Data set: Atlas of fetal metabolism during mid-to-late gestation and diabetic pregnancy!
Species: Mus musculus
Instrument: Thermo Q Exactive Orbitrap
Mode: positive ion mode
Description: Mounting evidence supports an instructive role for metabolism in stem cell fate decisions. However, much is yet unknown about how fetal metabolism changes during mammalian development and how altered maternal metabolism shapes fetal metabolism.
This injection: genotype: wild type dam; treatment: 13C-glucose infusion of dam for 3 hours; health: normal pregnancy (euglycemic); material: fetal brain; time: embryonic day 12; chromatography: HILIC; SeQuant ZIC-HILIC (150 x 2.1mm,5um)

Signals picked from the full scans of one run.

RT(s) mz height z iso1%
1123 428.8198 4.7e4 - -
1123 322.8304 4.6e4 - -
1123 612.7572 2.7e4 - -
1123 388.8015 2.3e4 - -
1123 712.7126 2.2e4 - -
1123 272.0314 2.2e4 - -
1123 490.8200 1.9e4 - -
1123 144.9327 1.6e4 - -
1123 284.8745 1.3e4 - -
1123 178.9021 1.2e4 - -
1123 368.8176 1.1e4 - -
1127 122.9451 2.1e5 - -
1127 306.8823 8.3e4 - -
1127 244.8823 8.0e4 - -
1127 80.9540 6.3e4 - -
1127 590.7758 5.3e4 - -
1127 628.7317 3.2e4 - -
1127 160.8932 3.0e4 - -
1127 728.6871 2.7e4 - -
1127 690.7308 1.9e4 - -
1127 528.7758 1.9e4 - -
1127 404.7755 1.7e4 - -
1127 812.6684 1.7e4 - -
1127 466.7754 1.3e4 - -
1127 630.7294 1.3e4 - -
1127 324.8283 1.1e4 - -
1127 94.9259 1.0e4 - -
1127 136.9456 1.0e4 - -
1127 83.0606 6.1e3 - -
1130 344.8379 1.4e5 - -
1130 202.8910 8.5e4 - -
1130 444.7938 7.6e4 - -
1130 382.7936 7.1e4 - -
1130 338.8041 4.8e4 - -
1130 406.8380 4.0e4 - -
1130 160.9076 3.4e4 - -
1130 160.8797 3.1e4 - -
1130 346.8358 3.1e4 - -
1130 544.7495 2.8e4 - -
1130 446.7915 2.8e4 - -
1130 608.7478 2.7e4 - -
1130 160.9542 2.4e4 - -
1130 384.7915 2.4e4 - -
1130 706.7042 2.1e4 - -
1130 592.7735 1.9e4 - -
1130 124.9432 1.8e4 - -
1130 340.8023 1.7e4 - -
1130 482.7498 1.6e4 - -
1130 160.8913 1.5e4 - -
1130 928.5980 1.5e4 - -
1130 302.8079 1.3e4 - -
1130 246.8806 1.3e4 - -
1130 708.7025 1.3e4 - -
1130 546.7473 1.2e4 - -
1130 683.6910 1.2e4 - -
1130 675.7036 1.2e4 - -
1130 682.6599 1.2e4 - -
1130 790.6862 1.2e4 - -
1130 766.6414 1.2e4 - -
1130 566.7307 1.1e4 - -
1130 808.6590 1.1e4 - -
1130 676.7034 1.0e4 - -
1130 278.0967 1.0e4 - -
1130 351.0972 9.6e3 - -
1130 866.5957 8.0e3 - -
1134 360.8117 2.3e5 - -
1134 322.8561 2.2e5 - -
1134 262.8543 9.3e4 - -
1134 422.8118 9.2e4 - -
1134 79.9899 8.6e4 - -
1134 606.7496 7.9e4 - -
1134 284.8361 6.5e4 - -
1134 398.7677 6.4e4 - -
1134 644.7052 5.1e4 1 19
1134 176.8502 5.1e4 - -
1134 324.8539 5.0e4 - -
1134 354.7778 4.8e4 - -
1134 176.9016 4.2e4 - -
1134 506.7940 4.1e4 - -
1134 624.7214 3.9e4 1 28
1134 94.9201 3.6e4 - -
1134 172.9186 3.6e4 - -
1134 462.7655 3.3e4 - -
1134 74.0968 3.1e4 - -
1134 744.6603 3.1e4 1 37
1134 137.9796 3.0e4 - -
1134 222.9006 3.0e4 - -
1134 94.9409 2.9e4 - -
1134 478.7394 2.8e4 - -
1134 164.8968 2.8e4 - -
1134 94.9541 2.6e4 - -
1134 524.7657 2.5e4 - -
1134 94.9328 2.4e4 - -
1134 176.8811 2.4e4 - -
1134 424.8096 2.4e4 - -
1134 421.1708 2.3e4 - -
1134 94.9323 2.0e4 - -
1134 176.8848 1.8e4 - -
1134 806.6602 1.8e4 - -
1134 245.9777 1.7e4 - -
1134 356.7758 1.6e4 - -
1134 420.7495 1.6e4 - -
1134 582.7047 1.4e4 - -
1134 416.7396 1.3e4 - -
1134 846.6143 1.3e4 - -
1134 198.8975 1.3e4 - -
1134 240.8852 1.3e4 - -
1134 176.9060 1.3e4 - -
1134 508.7919 1.2e4 - -
1134 610.7003 1.2e4 - -
1134 752.6448 1.2e4 - -
1134 436.7227 1.1e4 - -
1134 598.6783 1.1e4 - -
1134 740.6506 1.1e4 1 73
1134 200.1827 1.0e4 - -
1134 882.5701 9.1e3 - -
1134 710.6558 7.8e3 - -
1137 376.7857 1.9e5 - -
1137 314.7856 1.7e5 - -
1137 238.8744 1.7e5 - -
1137 288.0051 1.1e5 1 8
1137 243.9793 1.1e5 - -
1137 460.7675 1.1e5 - -
1137 438.7857 1.1e5 - -
1137 180.8706 9.2e4 - -
1137 622.7234 9.0e4 - -
1137 234.8386 8.1e4 - -
1137 522.7677 7.5e4 - -
1137 378.7835 6.9e4 - -
1137 476.7415 6.8e4 - -
1137 362.8096 6.5e4 - -
1137 232.0391 6.3e4 - -
1137 316.7836 6.1e4 - -
1137 538.7416 5.3e4 - -
1137 638.6968 4.9e4 - -
1137 660.6788 4.6e4 1 25
1137 240.8724 4.0e4 - -
1137 440.7837 3.9e4 - -
1137 560.7234 3.7e4 - -
1137 414.7417 3.3e4 - -
1137 160.8467 2.8e4 - -
1137 722.6780 2.7e4 - -
1137 400.7656 2.6e4 - -
1137 540.7394 2.4e4 - -
1137 153.9570 2.4e4 - -
1137 640.6954 2.4e4 1 58
1137 98.9258 2.1e4 - -
1137 370.7516 2.0e4 - -
1137 738.6516 2.0e4 - -
1137 822.6345 1.8e4 - -
1137 724.6775 1.7e4 - -
1137 860.5905 1.7e4 - -
1137 157.9788 1.6e4 - -
1137 828.6420 1.6e4 - -
1137 576.6968 1.6e4 - -
1137 280.8262 1.6e4 - -
1137 498.7234 1.5e4 - -
1137 273.0720 1.5e4 - -
1137 562.7213 1.4e4 - -
1137 944.5725 1.4e4 - -
1137 178.8986 1.2e4 - -
1137 653.6911 1.2e4 - -
1137 380.7820 1.2e4 - -
1137 633.7136 1.1e4 - -
1137 578.6950 1.1e4 - -
1137 178.8470 1.1e4 - -
1137 279.0915 1.1e4 - -
1137 684.6899 1.1e4 - -
1137 634.7140 1.1e4 - -
1137 691.6785 1.1e4 - -
1137 143.9261 1.0e4 - -
1137 733.6685 9.9e3 - -
1137 678.6509 9.8e3 - -
1137 300.8485 9.8e3 - -
1137 318.7817 9.7e3 - -
1137 350.0050 9.5e3 - -
1137 78.9637 9.4e3 - -
1137 372.7496 9.2e3 - -
1137 159.9580 8.8e3 - -
1137 200.9201 8.7e3 - -
1137 138.9368 8.4e3 - -
1137 664.6773 7.7e3 - -
1137 552.7356 6.6e3 - -
1137 650.6873 6.6e3 - -
1141 277.0933 7.0e4 - -
1141 198.9218 6.5e4 - -
1141 176.8474 4.6e4 - -
1141 94.9396 3.8e4 - -
1141 94.9192 3.2e4 - -
1141 760.6344 2.9e4 1 30
1141 160.9213 2.9e4 - -
1141 844.6165 1.7e4 - -
1141 216.9082 1.6e4 - -
1141 734.6676 1.3e4 - -
1141 946.5697 1.2e4 - -
1141 703.6689 1.2e4 - -
1141 782.6154 1.1e4 - -
1141 784.6455 1.1e4 - -
1141 824.6330 1.0e4 - -
1141 692.6776 1.0e4 - -
1141 260.8974 1.0e4 - -
1141 702.6684 8.0e3 - -
1141 611.7003 7.9e3 - -
1141 840.6069 7.8e3 - -
1141 853.6001 7.6e3 - -
1144 652.6909 1.1e4 - -
1144 603.7129 9.8e3 - -
1144 726.6798 8.8e3 - -
1144 112.9310 8.6e3 - -
1144 778.6062 6.5e3 - -
1148 250.0072 1.2e4 - -
1158 250.0632 7.3e3 - -
1158 250.1544 6.9e3 - -
1158 172.1688 4.6e3 - -
1161 212.0593 4.1e4 - -
1161 212.1212 7.7e3 - -
1161 619.6863 5.2e3 - -
1168 198.0059 5.5e3 - -
1172 676.6527 1.8e4 - -
1172 776.6074 9.0e3 - -
1172 838.6075 8.6e3 - -
1172 101.0709 5.4e3 - -
1172 115.0944 4.7e3 - -
1175 536.6652 7.3e3 - -
1179 336.8086 1.9e4 - -
1179 418.7535 1.2e4 - -
1179 332.7868 1.1e4 - -
1179 372.7760 1.0e4 - -
1179 212.8509 8.7e3 - -
1179 387.9607 7.2e3 - -
1179 292.8285 6.9e3 - -
1179 402.7803 6.5e3 - -
1179 256.8615 6.3e3 - -
1179 520.6910 6.3e3 - -
1179 188.0236 5.7e3 - -
1179 145.0852 5.3e3 - -
1179 228.8842 5.1e3 - -
1179 185.1527 5.0e3 - -
1179 112.0755 4.7e3 - -
1179 236.1111 4.4e3 - -
1179 196.1250 4.2e3 - -
1182 254.8636 2.8e4 - -
1182 250.8420 2.2e4 - -
1182 234.8642 2.0e4 - -
1182 290.8304 1.4e4 - -
1182 212.1165 1.3e4 - -
1182 454.7219 8.9e3 - -
1182 236.8622 8.0e3 - -
1182 351.1294 7.9e3 - -
1182 174.9166 5.7e3 - -
1186 320.8348 1.3e4 - -
1186 438.7478 9.3e3 - -
1189 194.8760 2.9e4 - -
1189 356.8018 1.4e4 - -
1189 332.8401 1.1e4 - -
1189 212.9107 6.9e3 - -
1192 152.9194 2.5e4 - -
1192 238.8899 2.0e4 - -
1192 274.8568 1.7e4 - -
1192 250.8954 1.2e4 - -
1192 316.8135 1.2e4 - -
1192 220.8886 1.0e4 - -
1192 410.8171 8.6e3 - -
1192 328.8724 8.0e3 - -
1192 154.9172 6.9e3 - -
1192 235.9018 6.7e3 - -
1192 294.8845 6.2e3 - -
1192 282.8793 5.0e3 - -
1196 218.8903 3.2e4 - -
1196 266.8641 2.5e4 - -
1196 234.8686 2.2e4 - -
1196 211.9562 1.6e4 - -
1196 328.8638 1.5e4 - -
1196 174.8951 1.1e4 - -
1196 244.8822 1.1e4 - -
1196 196.8773 9.9e3 - -
1196 200.9343 9.5e3 - -
1196 212.9399 9.0e3 - -
1196 371.9869 9.0e3 - -
1196 422.7737 8.6e3 - -
1196 316.8665 8.6e3 - -
1196 372.8616 7.3e3 - -
1196 83.0606 4.5e3 - -
1199 144.9268 2.3e5 - -
1199 212.1759 3.8e4 - -
1199 142.0259 3.6e4 - -
1199 272.0314 2.1e4 - -
1199 289.9323 2.0e4 - -
1199 394.8437 1.5e4 - -
1199 222.9162 1.5e4 - -
1199 258.8829 1.5e4 - -
1199 300.8396 1.3e4 - -
1199 234.9214 1.2e4 - -
1199 235.9557 1.0e4 - -
1199 454.8099 8.3e3 - -
1199 350.8460 7.2e3 - -
1199 244.9239 7.1e3 - -
1199 218.0410 7.1e3 - -
1199 204.9146 6.8e3 - -
1199 461.1357 5.5e3 - -
1199 306.8568 5.4e3 - -
1199 322.9010 5.2e3 - -
1199 139.9773 5.1e3 - -
1199 356.0130 5.0e3 - -
1199 266.9056 4.9e3 - -
1199 141.0652 4.0e3 - -
1203 209.0678 8.9e4 1 9
1203 184.9191 5.2e4 - -
1203 202.9169 2.9e4 - -
1203 178.9021 2.3e4 - -
1203 136.9456 2.2e4 - -
1203 312.8982 1.3e4 - -
1203 219.9283 1.3e4 - -
1203 158.9212 1.2e4 - -
1203 356.8876 1.2e4 - -
1203 180.9033 1.0e4 - -
1203 290.9163 8.5e3 - -
1203 228.0055 8.4e3 - -
1203 212.0679 7.2e3 - -
1203 81.0172 7.0e3 - -
1203 182.9481 5.4e3 - -
1203 313.9319 5.4e3 - -
1203 370.2313 5.0e3 - -
1203 200.2002 4.6e3 - -
1207 250.8902 1.3e4 - -
1207 378.8711 1.1e4 - -
1207 367.9091 8.9e3 - -
1207 278.9108 6.7e3 - -
1207 308.8801 6.6e3 - -
1207 400.8791 6.3e3 - -
1207 277.1976 4.2e3 - -
1207 312.0237 4.2e3 - -
1210 218.8947 2.7e4 - -
1210 212.1381 1.9e4 - -
1210 390.8749 1.1e4 - -
1210 284.8655 1.0e4 - -
1210 434.8654 7.6e3 - -
1210 312.8900 7.3e3 - -
1210 128.0701 6.5e3 - -
1210 152.9229 5.5e3 - -
1210 180.0857 4.8e3 - -
1210 226.1063 4.1e3 - -
1214 242.9089 1.3e4 - -
1214 438.8366 8.8e3 - -
1214 216.1586 5.4e3 - -
1214 185.1528 4.5e3 - -
1214 171.0755 4.1e3 - -
1217 175.1181 7.0e3 - -
1217 468.2410 6.9e3 - -
1217 101.0597 4.3e3 - -
1221 161.0493 5.8e3 - -
1221 253.1460 4.4e3 - -
1221 342.1678 4.2e3 - -
1224 220.1764 5.7e3 - -
1224 161.0913 5.3e3 - -
1224 84.0446 4.6e3 - -
1224 137.0803 4.4e3 - -
1228 296.9162 5.5e3 - -
1228 288.1940 3.9e3 - -
1231 362.8957 1.1e4 - -
1235 168.9452 4.5e4 - -
1235 162.0698 1.3e4 - -
1235 422.8615 9.3e3 - -
1235 144.0423 6.7e3 - -
1235 340.0390 5.4e3 - -
1235 284.2931 5.4e3 - -
1235 220.9240 4.4e3 - -
1235 161.9979 3.9e3 - -
1238 257.1515 3.2e4 - -
1238 140.9708 2.9e4 - -
1238 340.9138 2.0e4 - -
1238 164.9292 1.3e4 - -
1238 206.9427 9.2e3 - -
1238 124.0404 7.0e3 - -
1238 189.1223 5.5e3 - -
1238 274.9346 5.4e3 - -
1238 213.0634 4.7e3 - -
1238 244.2255 4.5e3 - -
1238 150.0259 3.5e3 - -
1242 106.9714 6.5e3 - -
1242 278.9264 6.2e3 - -
1242 179.0096 4.5e3 - -
1242 198.0158 4.4e3 - -
1245 219.9817 3.7e4 - -
1245 171.0877 5.6e3 - -
1245 352.9353 5.0e3 - -
1245 484.8923 4.3e3 - -
1245 186.0446 4.0e3 - -
1249 212.0608 6.4e4 - -
1249 250.9319 5.6e3 - -
1249 258.9272 5.0e3 - -
1252 142.9474 2.1e4 - -
1252 294.0235 7.8e3 - -
1252 240.0469 6.0e3 - -
1252 154.0855 4.8e3 - -
1256 184.9604 8.7e3 - -
1256 155.9894 7.8e3 - -
1256 306.9266 6.0e3 - -
1256 206.1015 5.7e3 - -
1256 338.8927 4.1e3 - -
